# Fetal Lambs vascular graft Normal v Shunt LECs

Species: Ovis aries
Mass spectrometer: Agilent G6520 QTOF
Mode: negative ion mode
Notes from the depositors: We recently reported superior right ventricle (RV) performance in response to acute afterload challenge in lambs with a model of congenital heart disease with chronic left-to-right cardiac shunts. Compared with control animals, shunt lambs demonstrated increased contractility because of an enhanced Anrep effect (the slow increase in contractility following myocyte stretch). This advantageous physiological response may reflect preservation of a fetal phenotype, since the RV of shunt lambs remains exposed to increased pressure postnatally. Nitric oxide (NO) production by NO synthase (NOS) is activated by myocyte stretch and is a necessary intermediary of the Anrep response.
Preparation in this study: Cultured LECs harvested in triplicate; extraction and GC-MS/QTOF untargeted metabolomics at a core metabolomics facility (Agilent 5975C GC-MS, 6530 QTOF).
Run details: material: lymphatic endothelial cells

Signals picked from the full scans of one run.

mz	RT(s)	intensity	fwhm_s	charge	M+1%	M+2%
792.964	307	1.7e3	10	-	-	-
370.017	307	1.5e3	11	-	-	-
452.020	307	1.5e3	12	-	-	-
534.029	307	1.5e3	7	-	-	-
912.965	307	1.4e3	13	-	-	-
389.011	308	4.4e3	11	-	-	-
427.011	308	4.0e3	10	-	-	-
719.077	308	3.3e3	10	-	-	-
435.016	308	2.8e3	8	-	-	-
642.980	308	2.4e3	16	-	-	-
184.960	308	2.1e3	11	-	-	-
588.997	308	2.1e3	4	-	-	-
1040.036	308	2.1e3	54	-	-	-
402.037	308	1.9e3	4	-	-	-
878.978	308	1.8e3	9	-	-	-
582.038	308	1.8e3	9	-	-	-
716.990	308	1.8e3	8	-	-	-
268.960	308	1.7e3	8	-	-	-
836.965	308	1.6e3	7	-	-	-
908.979	308	1.5e3	8	-	-	-
364.056	308	1.5e3	6	-	-	-
489.068	308	1.5e3	9	-	-	-
850.968	308	1.4e3	12	-	-	-
1004.949	308	1.4e3	9	-	-	-
890.951	308	1.4e3	7	-	-	-
659.056	308	1.3e3	9	-	-	-
653.072	308	1.3e3	6	-	-	-
610.995	309	3.7e3	9	-	-	-
279.234	309	3.2e3	5	-	-	-
1030.012	309	3.2e3	82	-	-	-
553.015	309	3.1e3	10	-	-	-
514.978	309	3.0e3	9	-	-	-
738.993	309	2.9e3	10	-	-	-
758.986	309	2.8e3	7	-	-	-
324.920	309	2.7e3	8	-	-	-
585.084	309	2.5e3	8	-	-	-
334.953	309	2.2e3	8	-	-	-
620.025	309	2.2e3	7	-	-	-
820.990	309	2.2e3	13	-	-	-
840.969	309	2.1e3	9	-	-	-
